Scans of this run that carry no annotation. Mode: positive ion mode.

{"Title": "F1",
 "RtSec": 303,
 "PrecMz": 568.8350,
 "mz_array": [70.026,86.060,129.072,133.032,171.056,195.068,198.102,213.067,226.100,230.096,356.218,371.184,468.242,567.307],
 "intensity_array": [14.5,7.6,13.0,14.9,8.8,7.8,8.6,15.1,26.4,100.0,7.7,8.2,33.0,8.6]}

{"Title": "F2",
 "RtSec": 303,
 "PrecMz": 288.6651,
 "mz_array": [70.026,86.061,93.012,110.039,111.042,116.039,120.049,178.110,179.114,181.088,206.111,223.135,224.139,251.133],
 "intensity_array": [21.4,7.7,5.4,100.0,6.2,28.3,4.1,49.1,6.1,3.9,5.1,51.8,8.3,21.3]}

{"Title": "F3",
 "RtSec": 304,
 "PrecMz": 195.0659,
 "mz_array": [83.024,98.026,109.007,110.039,123.012,124.083,138.038,139.042,154.048,195.066],
 "intensity_array": [5.1,4.1,5.1,24.9,17.4,2.0,100.0,4.2,4.6,25.3]}

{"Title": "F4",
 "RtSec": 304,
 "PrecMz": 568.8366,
 "mz_array": [70.026,84.047,86.060,110.039,129.072,133.033,136.046,213.066,226.099,230.095,231.100,468.240,469.251,567.336],
 "intensity_array": [9.1,5.8,11.9,7.7,8.4,9.3,6.0,14.2,20.0,100.0,12.6,24.4,6.3,6.3]}

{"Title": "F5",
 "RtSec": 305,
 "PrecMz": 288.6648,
 "mz_array": [70.026,83.024,86.060,95.025,110.039,111.042,116.039,138.039,178.111,179.114,206.109,223.136,224.139,251.134],
 "intensity_array": [16.1,4.4,5.4,5.8,100.0,5.2,22.6,5.2,34.4,6.5,7.5,48.8,8.4,20.1]}

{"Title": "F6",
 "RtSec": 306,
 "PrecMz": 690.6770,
 "mz_array": [120.050,195.091,226.099,229.136,269.092,323.159,331.151,380.159,397.158,428.207,429.209,485.236,673.338,682.351],
 "intensity_array": [24.8,13.6,20.0,15.1,19.5,20.8,32.6,14.6,13.5,100.0,20.9,15.3,16.4,13.2]}

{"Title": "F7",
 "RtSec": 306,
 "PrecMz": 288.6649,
 "mz_array": [70.026,86.061,95.026,110.040,111.042,116.040,120.050,138.039,178.111,179.113,206.108,223.136,224.138,251.133],
 "intensity_array": [18.0,6.6,5.6,100.0,6.7,29.7,4.0,6.3,38.7,5.7,6.5,51.4,5.9,19.4]}

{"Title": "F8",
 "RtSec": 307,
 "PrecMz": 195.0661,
 "mz_array": [70.026,83.024,98.027,109.008,110.039,123.013,138.038,139.040,154.045,195.066],
 "intensity_array": [2.6,10.8,3.1,3.6,26.2,19.7,100.0,4.9,4.5,22.6]}

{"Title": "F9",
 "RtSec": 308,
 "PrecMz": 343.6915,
 "mz_array": [70.026,86.061,110.039,112.055,140.054,154.072,155.054,157.083,169.085,197.083,214.109,223.137,229.137,251.132],
 "intensity_array": [44.6,19.3,68.8,16.9,21.9,18.9,20.6,16.8,44.9,33.7,100.0,31.7,20.6,36.1]}

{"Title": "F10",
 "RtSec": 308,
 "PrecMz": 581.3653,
 "mz_array": [70.026,86.061,110.039,120.052,129.072,155.054,171.049,183.126,184.135,195.063,223.136,229.134,251.126,581.365],
 "intensity_array": [4.0,3.7,6.5,2.9,3.8,3.8,5.6,8.7,3.8,2.9,5.0,2.7,2.7,100.0]}

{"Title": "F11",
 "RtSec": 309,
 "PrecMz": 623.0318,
 "mz_array": [289.929,331.943,351.949,393.962,413.971,415.964,455.982,457.979,475.989,477.984,540.004,541.006,558.015,623.031],
 "intensity_array": [9.4,12.5,9.7,25.0,17.8,15.3,23.1,6.9,26.7,37.9,100.0,10.9,31.3,83.2]}

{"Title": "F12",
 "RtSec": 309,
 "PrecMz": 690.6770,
 "mz_array": [120.049,212.119,226.100,269.090,296.145,323.161,331.150,380.163,395.223,428.206,429.210,485.238,673.344,682.352],
 "intensity_array": [18.0,13.1,19.3,14.7,15.4,19.3,44.3,14.4,14.1,100.0,24.2,14.0,14.1,15.3]}

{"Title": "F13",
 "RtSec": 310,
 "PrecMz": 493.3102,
 "mz_array": [70.026,110.039,116.039,120.049,127.055,129.073,136.048,226.134,229.135,243.105,266.110,364.171,441.196,493.309],
 "intensity_array": [5.9,4.8,2.9,5.8,3.0,7.0,6.4,3.5,16.3,2.4,2.0,2.6,2.1,100.0]}

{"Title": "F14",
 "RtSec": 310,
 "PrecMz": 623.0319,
 "mz_array": [289.929,331.942,351.950,393.963,413.970,415.966,455.982,457.980,475.989,477.985,540.003,541.007,558.013,623.031],
 "intensity_array": [9.5,17.2,8.8,25.0,16.4,14.4,24.0,7.9,24.2,35.3,100.0,8.7,33.6,82.9]}

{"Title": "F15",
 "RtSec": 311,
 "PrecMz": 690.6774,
 "mz_array": [120.050,195.091,212.120,226.098,229.136,269.093,323.160,331.150,428.207,429.210,485.233,673.347,682.347,682.848],
 "intensity_array": [25.1,15.4,19.6,14.4,17.5,16.2,28.6,45.0,100.0,28.2,23.6,17.6,14.5,18.6]}

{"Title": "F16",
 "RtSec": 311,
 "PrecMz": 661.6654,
 "mz_array": [120.051,147.049,235.100,244.111,245.108,269.092,278.137,296.147,341.171,342.175,363.168,395.222,397.160,485.233],
 "intensity_array": [12.0,9.9,7.2,54.7,8.3,11.3,14.9,10.5,100.0,14.5,7.4,6.4,9.0,9.9]}

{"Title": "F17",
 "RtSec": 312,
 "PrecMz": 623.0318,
 "mz_array": [289.930,331.942,351.949,393.963,413.971,415.966,455.982,457.977,475.988,477.985,540.003,541.006,558.014,623.031],
 "intensity_array": [8.3,14.8,11.8,26.6,15.4,14.3,22.3,8.3,25.5,41.9,100.0,11.3,31.3,81.4]}

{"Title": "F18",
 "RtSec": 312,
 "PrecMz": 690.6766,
 "mz_array": [120.051,226.100,229.135,234.088,269.091,278.135,323.157,331.151,397.158,428.207,429.210,632.815,673.346,682.355],
 "intensity_array": [20.3,30.9,23.9,17.9,28.5,24.9,36.2,53.6,18.8,100.0,20.1,15.6,19.4,20.0]}

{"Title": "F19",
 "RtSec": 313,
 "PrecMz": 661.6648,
 "mz_array": [120.051,227.084,235.099,244.111,245.097,269.091,296.146,341.172,342.174,380.163,397.152,485.235,534.271,623.810],
 "intensity_array": [16.9,8.9,13.0,73.1,21.7,23.7,13.8,100.0,25.3,12.9,10.4,12.1,9.3,12.0]}

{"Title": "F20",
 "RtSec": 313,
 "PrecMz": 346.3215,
 "mz_array": [70.026,88.040,104.959,110.039,112.055,169.084,178.109,186.113,197.081,214.111,223.134,298.297,299.299,346.321],
 "intensity_array": [36.8,14.5,10.6,42.3,18.4,26.3,12.7,12.4,10.8,22.2,13.1,100.0,21.4,51.7]}

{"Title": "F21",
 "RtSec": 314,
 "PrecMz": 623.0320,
 "mz_array": [289.930,331.943,351.950,393.962,413.969,415.965,455.982,457.977,475.989,477.984,540.004,541.008,558.015,623.031],
 "intensity_array": [9.3,15.7,10.6,25.4,16.6,18.4,21.7,7.4,25.7,42.1,100.0,10.1,34.6,82.9]}

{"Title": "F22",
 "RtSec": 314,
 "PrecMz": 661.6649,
 "mz_array": [120.049,147.048,244.113,245.111,269.092,278.134,296.153,341.171,342.174,380.161,380.670,395.220,397.160,533.761],
 "intensity_array": [13.3,10.4,69.9,15.5,18.6,10.2,9.4,100.0,22.5,13.3,10.3,10.9,10.1,9.7]}

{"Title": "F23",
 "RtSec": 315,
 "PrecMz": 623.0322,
 "mz_array": [289.929,331.943,351.951,393.962,413.968,415.965,455.982,457.977,475.990,477.985,540.004,541.006,558.016,623.032],
 "intensity_array": [9.1,12.3,8.7,25.3,15.2,14.1,19.9,6.6,21.8,37.8,100.0,9.6,32.5,70.0]}

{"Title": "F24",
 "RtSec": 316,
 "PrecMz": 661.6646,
 "mz_array": [70.026,110.039,120.050,147.049,217.114,226.098,244.111,245.114,269.092,296.148,341.170,342.175,351.192,397.159],
 "intensity_array": [6.7,7.2,21.5,8.4,9.7,6.0,68.1,9.9,9.4,6.9,100.0,17.0,6.3,7.8]}

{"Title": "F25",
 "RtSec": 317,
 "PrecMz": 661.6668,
 "mz_array": [120.048,147.049,244.111,245.102,269.093,278.134,341.171,342.175,363.168,380.161,397.158,485.234,485.738,624.303],
 "intensity_array": [8.9,18.4,64.6,12.5,16.2,17.3,100.0,23.3,8.6,9.4,10.4,10.0,9.7,8.8]}

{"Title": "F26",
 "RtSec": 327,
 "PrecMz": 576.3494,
 "mz_array": [70.026,110.039,138.038,178.111,183.126,184.130,211.124,223.136,224.139,229.137,251.133,252.138,326.195,576.350],
 "intensity_array": [14.6,46.0,10.8,24.3,65.7,10.0,77.2,100.0,14.6,10.5,53.7,11.0,19.9,10.3]}

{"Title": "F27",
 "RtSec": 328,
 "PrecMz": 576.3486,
 "mz_array": [110.039,116.039,138.038,178.110,183.126,206.107,211.124,212.127,223.136,224.140,229.137,251.133,252.136,326.196],
 "intensity_array": [45.0,24.7,11.2,27.3,69.9,9.3,65.3,11.3,100.0,14.9,13.4,70.1,13.6,27.1]}

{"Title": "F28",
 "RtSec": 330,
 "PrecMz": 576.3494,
 "mz_array": [70.027,110.039,116.039,178.109,183.126,184.129,211.124,212.126,223.136,224.139,229.136,251.134,252.136,326.195],
 "intensity_array": [13.4,50.0,21.8,30.4,74.3,10.0,64.6,12.1,100.0,21.8,13.5,64.3,14.4,24.8]}

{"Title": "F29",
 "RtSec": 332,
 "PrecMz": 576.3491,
 "mz_array": [70.027,110.039,116.039,138.038,178.111,183.126,184.130,211.124,223.137,224.138,229.135,251.133,326.195,576.346],
 "intensity_array": [10.9,33.9,15.0,10.0,30.1,66.9,9.2,79.5,100.0,26.1,13.2,54.6,18.7,12.8]}

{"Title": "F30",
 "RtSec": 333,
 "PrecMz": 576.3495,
 "mz_array": [70.027,110.039,116.039,178.110,183.127,211.124,212.127,223.137,224.139,229.138,251.134,252.136,326.197,461.279],
 "intensity_array": [12.4,36.5,10.2,23.0,71.4,59.3,9.4,100.0,17.2,15.2,60.2,13.5,20.1,10.6]}

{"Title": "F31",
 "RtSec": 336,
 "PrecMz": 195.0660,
 "mz_array": [70.025,83.024,98.026,109.008,110.040,123.013,138.038,139.041,154.043,195.066],
 "intensity_array": [3.2,9.2,4.8,2.6,31.1,18.2,100.0,5.8,3.8,22.9]}

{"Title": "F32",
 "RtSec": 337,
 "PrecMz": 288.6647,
 "mz_array": [70.026,86.061,95.026,110.039,111.042,116.039,178.110,179.114,183.126,206.109,223.137,224.137,251.134,252.136],
 "intensity_array": [17.3,7.0,5.1,100.0,10.1,36.5,51.9,7.5,6.1,4.8,53.0,9.9,28.4,4.3]}

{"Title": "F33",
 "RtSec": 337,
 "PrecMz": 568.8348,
 "mz_array": [70.026,129.072,195.063,198.104,213.067,214.956,226.096,229.138,230.095,468.235,469.242,565.393],
 "intensity_array": [5.4,12.8,7.8,5.2,15.0,5.8,9.5,6.9,100.0,16.2,6.7,4.8]}

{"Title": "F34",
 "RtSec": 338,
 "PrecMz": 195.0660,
 "mz_array": [70.025,81.008,83.023,98.027,109.008,110.039,123.012,138.038,139.044,154.045,195.066],
 "intensity_array": [2.2,2.1,4.8,2.7,5.2,24.5,19.1,100.0,5.3,5.8,24.2]}

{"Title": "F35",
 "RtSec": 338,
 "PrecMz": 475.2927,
 "mz_array": [104.959,110.039,172.954,186.972,229.137,251.030,251.137,252.033,307.096,308.101,309.101,363.162,364.168,419.228],
 "intensity_array": [7.0,2.9,5.0,4.2,2.8,100.0,2.8,13.0,55.4,12.3,2.7,50.0,10.3,2.6]}

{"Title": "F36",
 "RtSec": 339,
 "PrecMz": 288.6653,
 "mz_array": [70.026,83.022,86.060,95.026,110.039,111.043,116.039,138.037,178.110,179.113,206.107,223.136,224.140,251.134],
 "intensity_array": [20.9,5.1,5.6,4.4,100.0,5.4,31.6,7.8,43.0,8.2,6.4,64.1,6.3,21.0]}

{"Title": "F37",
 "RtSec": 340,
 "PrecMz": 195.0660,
 "mz_array": [69.007,70.025,83.024,98.026,109.009,110.039,123.013,124.082,138.038,139.038,154.046,195.066],
 "intensity_array": [2.8,2.1,10.6,3.0,4.3,25.6,22.9,3.8,100.0,5.9,5.7,29.4]}

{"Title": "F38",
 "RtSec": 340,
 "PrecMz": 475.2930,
 "mz_array": [104.959,147.090,172.956,251.030,252.034,253.036,269.041,307.097,308.100,309.106,363.162,364.165,365.167,419.230],
 "intensity_array": [2.3,2.7,2.6,100.0,15.0,3.2,3.8,87.4,20.1,3.1,66.9,13.0,3.3,2.8]}

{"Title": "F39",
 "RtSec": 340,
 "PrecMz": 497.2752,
 "mz_array": [84.046,104.960,110.040,116.039,385.143,441.209,442.210,497.274],
 "intensity_array": [3.5,4.0,3.5,4.6,5.5,39.3,14.7,100.0]}

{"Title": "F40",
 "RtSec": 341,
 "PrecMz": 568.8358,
 "mz_array": [129.071,186.970,213.068,214.951,226.100,228.153,229.134,230.094,231.097,243.116,339.190,356.211,468.243,469.256],
 "intensity_array": [12.8,7.6,9.1,11.0,17.0,9.7,11.5,100.0,12.8,8.4,13.7,7.7,30.1,9.3]}

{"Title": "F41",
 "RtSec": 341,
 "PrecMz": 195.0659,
 "mz_array": [69.006,70.025,83.024,98.025,109.008,110.039,123.013,124.017,138.038,139.042,154.047,195.066],
 "intensity_array": [2.1,2.4,8.3,2.8,3.6,34.2,18.1,2.4,100.0,3.2,5.9,27.1]}

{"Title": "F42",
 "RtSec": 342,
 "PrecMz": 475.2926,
 "mz_array": [147.091,251.030,252.034,269.042,307.097,308.100,363.162,364.166,419.222],
 "intensity_array": [2.1,100.0,11.3,2.6,72.4,14.7,53.1,13.2,2.4]}

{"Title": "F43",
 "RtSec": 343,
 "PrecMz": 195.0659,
 "mz_array": [70.028,83.024,98.026,109.007,110.039,123.013,138.038,139.042,154.048,195.065],
 "intensity_array": [4.7,6.3,3.7,3.9,28.3,19.5,100.0,4.1,4.0,23.5]}

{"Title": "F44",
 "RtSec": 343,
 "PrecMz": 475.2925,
 "mz_array": [104.960,128.924,147.089,172.954,186.973,251.030,252.034,269.039,307.097,308.104,309.099,363.161,364.164,419.232],
 "intensity_array": [5.6,4.2,3.1,2.7,4.6,100.0,18.4,4.3,71.8,13.3,2.8,57.2,17.2,2.8]}

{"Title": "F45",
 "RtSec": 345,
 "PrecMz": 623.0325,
 "mz_array": [289.931,331.942,351.951,393.963,413.970,415.966,455.983,457.978,475.989,477.985,540.003,541.006,558.015,623.032],
 "intensity_array": [10.4,13.9,12.5,27.1,19.2,14.1,21.5,7.1,27.4,40.9,100.0,9.8,34.2,76.2]}

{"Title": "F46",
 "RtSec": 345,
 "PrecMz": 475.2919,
 "mz_array": [86.065,104.959,147.088,229.137,251.031,252.035,307.095,308.098,363.162,364.167,365.174,419.221],
 "intensity_array": [2.1,3.5,2.6,2.0,100.0,10.0,84.6,16.0,64.2,9.7,2.1,3.2]}

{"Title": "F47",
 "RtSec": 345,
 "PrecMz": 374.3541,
 "mz_array": [70.024,84.047,88.041,104.958,120.047,136.048,167.056,185.078,195.064,244.148,326.331,327.334,356.348,374.352],
 "intensity_array": [4.4,4.8,25.1,9.3,6.8,4.7,6.7,5.5,6.3,9.0,100.0,28.8,6.1,62.4]}

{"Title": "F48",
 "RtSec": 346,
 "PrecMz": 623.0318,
 "mz_array": [289.929,331.942,351.951,393.962,413.970,415.966,455.981,457.977,475.989,477.985,540.003,541.007,558.014,623.032],
 "intensity_array": [10.2,15.2,11.5,26.1,14.7,15.4,23.4,7.3,26.6,38.8,100.0,9.9,35.5,76.3]}

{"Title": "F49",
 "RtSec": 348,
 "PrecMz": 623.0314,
 "mz_array": [269.921,289.929,331.943,351.950,393.962,413.969,415.965,455.981,475.988,477.984,540.004,541.006,558.014,623.031],
 "intensity_array": [6.9,8.7,13.5,9.7,26.6,14.8,12.7,24.1,23.7,39.3,100.0,10.1,30.4,78.3]}

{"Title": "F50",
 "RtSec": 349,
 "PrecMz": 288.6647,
 "mz_array": [70.026,86.060,93.007,110.039,111.043,116.040,138.039,178.110,206.108,214.109,223.137,224.141,251.132,252.133],
 "intensity_array": [14.2,11.2,3.4,100.0,6.7,36.7,7.4,54.0,6.1,3.1,65.0,10.5,42.3,6.7]}

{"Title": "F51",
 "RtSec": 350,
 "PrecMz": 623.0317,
 "mz_array": [287.932,289.931,331.943,351.950,393.962,413.970,415.965,455.981,475.989,477.986,540.003,541.006,558.015,623.031],
 "intensity_array": [6.2,7.0,13.9,10.1,23.5,15.8,13.0,18.1,22.5,38.7,100.0,9.7,32.0,76.5]}

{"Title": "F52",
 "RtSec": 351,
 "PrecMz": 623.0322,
 "mz_array": [289.930,290.915,331.943,351.950,393.963,413.970,415.965,455.982,475.989,477.985,540.004,541.007,558.015,623.032],
 "intensity_array": [9.7,6.7,14.9,10.1,22.7,16.3,14.9,23.9,25.3,37.2,100.0,10.1,31.0,74.1]}

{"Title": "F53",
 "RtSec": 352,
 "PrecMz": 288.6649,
 "mz_array": [70.026,83.023,86.062,95.027,110.040,111.041,116.039,117.044,138.037,178.110,206.108,223.136,224.138,251.133],
 "intensity_array": [15.0,4.8,4.8,3.7,100.0,6.2,29.0,7.0,5.5,40.6,5.7,71.7,8.1,19.6]}

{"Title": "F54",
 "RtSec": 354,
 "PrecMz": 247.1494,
 "mz_array": [70.027,83.025,120.053,124.056,148.059,154.047],
 "intensity_array": [4.5,7.1,10.2,100.0,15.5,17.1]}

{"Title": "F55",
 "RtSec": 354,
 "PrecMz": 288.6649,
 "mz_array": [70.025,86.060,110.039,111.043,116.039,138.038,155.067,178.110,179.115,181.085,207.112,223.136,224.140,251.134],
 "intensity_array": [18.1,12.2,100.0,7.3,21.6,5.3,4.6,43.7,4.4,4.1,4.0,45.1,6.5,18.9]}

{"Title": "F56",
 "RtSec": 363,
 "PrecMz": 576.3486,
 "mz_array": [110.039,116.038,138.037,178.110,183.126,184.129,211.125,223.136,224.141,229.138,251.133,252.136,326.197,433.285],
 "intensity_array": [43.6,17.2,9.7,20.8,70.3,10.4,66.5,100.0,19.7,11.8,74.1,20.2,28.1,8.6]}

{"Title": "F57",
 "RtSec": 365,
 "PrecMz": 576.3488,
 "mz_array": [110.039,116.040,138.039,178.111,183.126,211.122,212.126,223.136,224.137,229.135,251.134,252.134,326.195,576.344],
 "intensity_array": [38.5,18.1,14.5,23.0,72.8,64.8,10.7,100.0,18.2,16.6,61.7,9.2,29.3,11.8]}

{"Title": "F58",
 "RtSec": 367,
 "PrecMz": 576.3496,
 "mz_array": [110.040,116.039,178.111,183.126,184.867,206.109,211.124,212.126,223.137,251.135,252.137,326.197,461.286,576.342],
 "intensity_array": [48.0,14.9,27.2,61.6,8.3,10.8,72.0,16.0,100.0,69.6,16.7,29.1,10.5,9.1]}

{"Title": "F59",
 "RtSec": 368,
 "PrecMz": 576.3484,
 "mz_array": [110.040,116.039,178.111,183.126,184.867,206.107,211.124,212.128,223.136,229.137,251.133,252.134,326.196,327.198],
 "intensity_array": [48.3,16.8,14.8,74.3,9.7,10.7,73.6,10.9,100.0,14.7,66.7,15.1,38.3,11.0]}

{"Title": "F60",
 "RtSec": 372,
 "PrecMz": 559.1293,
 "mz_array": [70.026,80.910,184.868,185.865,223.052,224.051,229.136,263.123,301.199,302.203,356.052,357.061,360.182,559.126],
 "intensity_array": [4.7,4.2,4.9,4.1,4.9,4.6,9.2,7.7,34.5,10.2,4.5,4.1,4.6,100.0]}

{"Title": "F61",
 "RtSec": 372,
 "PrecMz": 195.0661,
 "mz_array": [69.005,70.026,83.024,98.025,109.009,110.039,123.012,138.038,139.042,154.046,195.066],
 "intensity_array": [3.6,3.2,11.6,2.8,6.3,30.8,18.3,100.0,6.1,5.7,28.5]}

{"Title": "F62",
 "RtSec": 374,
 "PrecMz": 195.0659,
 "mz_array": [70.026,83.024,96.036,109.008,110.039,111.028,111.040,123.012,124.016,138.038,139.041,154.048,195.065],
 "intensity_array": [6.0,12.5,2.4,5.2,36.5,2.7,3.9,20.7,2.4,100.0,6.7,4.7,27.2]}

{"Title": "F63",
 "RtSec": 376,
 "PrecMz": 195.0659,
 "mz_array": [70.025,83.024,98.025,109.007,110.039,123.013,138.038,139.041,169.109,195.066],
 "intensity_array": [2.7,8.9,5.0,6.8,27.7,16.1,100.0,3.0,4.1,27.2]}

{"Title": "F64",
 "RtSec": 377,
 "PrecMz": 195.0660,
 "mz_array": [69.004,83.023,98.025,109.007,110.038,111.023,123.013,138.038,139.042,154.046,169.105,195.066],
 "intensity_array": [4.9,4.8,3.5,4.6,31.2,2.2,16.7,100.0,5.9,3.8,2.1,22.3]}

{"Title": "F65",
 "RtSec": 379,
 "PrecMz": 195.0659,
 "mz_array": [70.027,83.025,97.005,98.026,109.008,110.038,111.024,111.043,123.012,138.038,139.042,154.046,195.068],
 "intensity_array": [4.2,5.3,3.5,3.3,7.1,31.9,2.6,3.1,19.2,100.0,4.5,4.8,34.8]}

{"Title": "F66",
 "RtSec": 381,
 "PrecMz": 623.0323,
 "mz_array": [289.930,331.943,351.950,393.963,413.971,415.967,455.981,457.977,475.990,477.985,540.004,541.006,558.014,623.032],
 "intensity_array": [7.6,12.0,9.2,25.2,11.0,10.2,19.8,7.0,21.7,34.1,100.0,9.7,28.3,74.0]}

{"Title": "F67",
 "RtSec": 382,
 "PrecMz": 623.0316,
 "mz_array": [269.922,289.928,331.943,351.951,393.964,413.970,415.966,455.982,457.975,475.989,477.985,540.004,558.015,623.032],
 "intensity_array": [6.8,8.7,16.8,12.8,28.3,14.5,15.1,20.7,6.9,24.8,39.1,100.0,34.5,84.9]}

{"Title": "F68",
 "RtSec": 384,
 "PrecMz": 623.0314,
 "mz_array": [289.930,331.942,351.950,393.963,413.970,415.965,455.983,457.978,475.989,477.985,540.005,541.008,558.016,623.031],
 "intensity_array": [7.2,13.5,9.7,20.8,16.6,15.1,20.2,7.6,23.8,39.4,100.0,11.4,32.7,81.3]}

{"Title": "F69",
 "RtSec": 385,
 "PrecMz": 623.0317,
 "mz_array": [289.929,331.941,351.950,393.962,413.970,415.967,455.982,457.978,475.988,477.985,540.003,541.005,558.014,623.031],
 "intensity_array": [12.4,12.4,12.6,31.0,19.3,16.6,23.0,6.5,28.8,39.5,100.0,11.8,33.8,75.3]}

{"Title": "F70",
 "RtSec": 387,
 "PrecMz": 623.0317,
 "mz_array": [289.930,331.945,351.949,353.945,393.963,413.970,415.967,455.980,475.988,477.985,540.003,541.008,558.016,623.032],
 "intensity_array": [7.3,14.4,11.0,5.9,27.5,15.7,11.7,20.8,20.8,39.5,100.0,9.8,32.9,82.9]}

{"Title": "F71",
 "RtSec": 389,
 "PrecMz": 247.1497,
 "mz_array": [83.025,107.028,120.049,124.057,125.057,148.060,165.089],
 "intensity_array": [4.6,8.3,9.3,100.0,8.2,28.0,11.9]}

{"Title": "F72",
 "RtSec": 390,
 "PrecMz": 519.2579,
 "mz_array": [123.087,184.865,444.373,445.384,446.395,447.397,517.469,519.257],
 "intensity_array": [16.0,11.7,6.6,4.1,5.1,3.4,12.4,100.0]}

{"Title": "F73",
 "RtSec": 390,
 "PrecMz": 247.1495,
 "mz_array": [83.023,98.025,103.025,107.027,120.051,124.057,125.061,148.060,149.059,154.047,165.087,189.090],
 "intensity_array": [4.7,6.2,3.5,7.9,4.9,100.0,10.2,18.1,4.2,5.6,6.7,5.2]}

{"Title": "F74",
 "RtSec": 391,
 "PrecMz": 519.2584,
 "mz_array": [97.069,123.087,136.049,184.866,228.961,237.089,346.782,380.338,444.379,445.383,446.393,517.466,519.257],
 "intensity_array": [2.4,10.9,2.6,8.4,3.0,2.9,2.4,3.5,10.7,3.8,5.4,11.7,100.0]}

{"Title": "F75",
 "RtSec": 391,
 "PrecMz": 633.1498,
 "mz_array": [64.938,80.911,184.865,214.950,228.966,266.875,299.048,357.058,631.479,633.150],
 "intensity_array": [3.1,3.6,11.8,5.0,5.7,3.7,3.8,7.8,4.6,100.0]}

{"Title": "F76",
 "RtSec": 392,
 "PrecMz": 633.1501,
 "mz_array": [128.924,184.865,197.054,214.949,223.045,244.107,266.872,299.057,355.061,356.056,357.057,358.059,630.322,633.149],
 "intensity_array": [2.9,3.2,2.0,3.6,2.4,2.0,2.5,2.0,3.3,2.1,5.9,1.9,2.6,100.0]}

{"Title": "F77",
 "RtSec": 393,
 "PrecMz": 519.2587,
 "mz_array": [123.086,184.868,353.075,444.375,445.380,446.392,517.331,517.470,519.259],
 "intensity_array": [14.2,8.8,2.5,8.4,4.1,7.4,7.5,9.5,100.0]}

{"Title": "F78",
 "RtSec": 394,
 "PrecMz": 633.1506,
 "mz_array": [184.866,214.947,223.045,225.030,227.021,299.048,301.044,329.231,330.235,333.261,355.061,356.065,357.057,633.150],
 "intensity_array": [2.3,2.6,2.7,3.2,2.3,3.2,2.5,14.1,6.1,2.3,5.2,2.8,7.7,100.0]}

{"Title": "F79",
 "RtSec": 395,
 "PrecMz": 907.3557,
 "mz_array": [515.191,907.355],
 "intensity_array": [1.1,100.0]}

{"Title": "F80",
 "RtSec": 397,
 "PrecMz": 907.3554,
 "mz_array": [515.190,907.355],
 "intensity_array": [1.1,100.0]}

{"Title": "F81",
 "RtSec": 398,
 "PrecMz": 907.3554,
 "mz_array": [515.193,907.355],
 "intensity_array": [1.1,100.0]}

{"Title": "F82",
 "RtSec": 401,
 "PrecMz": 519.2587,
 "mz_array": [104.958,123.086,184.867,444.382,445.375,446.394,517.366,517.412,517.467,519.258],
 "intensity_array": [2.5,7.8,10.8,11.9,3.0,7.5,2.4,3.5,5.5,100.0]}

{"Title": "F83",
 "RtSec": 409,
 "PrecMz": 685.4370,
 "mz_array": [104.960,184.866,214.948,230.095,243.117,421.127,519.258,520.260,682.308,683.436,685.437],
 "intensity_array": [0.7,0.8,0.8,1.9,1.5,0.9,1.6,0.8,0.5,0.7,100.0]}

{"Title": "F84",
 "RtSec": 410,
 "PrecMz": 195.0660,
 "mz_array": [81.005,83.025,109.008,110.039,123.013,138.038,139.043,195.064],
 "intensity_array": [2.5,9.1,5.9,25.6,10.7,100.0,4.3,24.5]}

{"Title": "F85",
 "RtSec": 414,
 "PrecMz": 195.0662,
 "mz_array": [69.005,81.007,83.024,98.026,109.009,110.039,123.012,138.038,139.040,154.047,163.037,195.066],
 "intensity_array": [2.8,3.0,5.8,5.0,3.6,18.6,15.1,100.0,4.2,4.0,2.5,21.7]}

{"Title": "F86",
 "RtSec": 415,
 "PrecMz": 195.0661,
 "mz_array": [83.024,110.039,123.012,124.080,138.038,139.042,195.066],
 "intensity_array": [5.4,13.0,15.0,3.9,100.0,3.7,29.4]}

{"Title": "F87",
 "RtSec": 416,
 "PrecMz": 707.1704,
 "mz_array": [104.960,186.974,200.929,214.949,240.949,254.967,331.149,357.054,428.207,495.266,551.333,607.389,663.455,707.171],
 "intensity_array": [2.9,5.6,3.8,2.9,2.7,4.4,3.0,3.7,5.7,5.3,3.8,4.0,3.3,100.0]}

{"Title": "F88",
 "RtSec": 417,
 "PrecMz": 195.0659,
 "mz_array": [83.025,109.006,110.040,111.045,123.012,138.038,139.041,195.066],
 "intensity_array": [7.2,6.5,26.0,3.3,12.4,100.0,5.8,32.5]}

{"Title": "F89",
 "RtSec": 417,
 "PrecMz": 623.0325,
 "mz_array": [287.935,289.928,331.945,351.952,393.963,413.970,415.966,455.981,475.992,477.982,540.005,541.007,558.014,623.032],
 "intensity_array": [8.8,11.4,13.9,13.9,32.1,20.0,19.3,23.8,25.9,37.2,100.0,13.9,34.5,70.7]}

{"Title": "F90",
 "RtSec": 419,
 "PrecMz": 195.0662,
 "mz_array": [81.010,83.024,109.007,110.038,123.011,138.038,139.041,195.066],
 "intensity_array": [4.9,6.2,4.0,24.3,14.5,100.0,8.6,30.6]}

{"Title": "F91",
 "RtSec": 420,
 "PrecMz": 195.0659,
 "mz_array": [81.007,83.024,110.039,123.013,138.038,139.045,195.065],
 "intensity_array": [3.5,8.6,25.2,21.0,100.0,5.4,29.4]}

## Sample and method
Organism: Paenibacillus
Instrument: impact HD
Time: 48 h
Material: bacterial culture extract
Medium: BHI
Project: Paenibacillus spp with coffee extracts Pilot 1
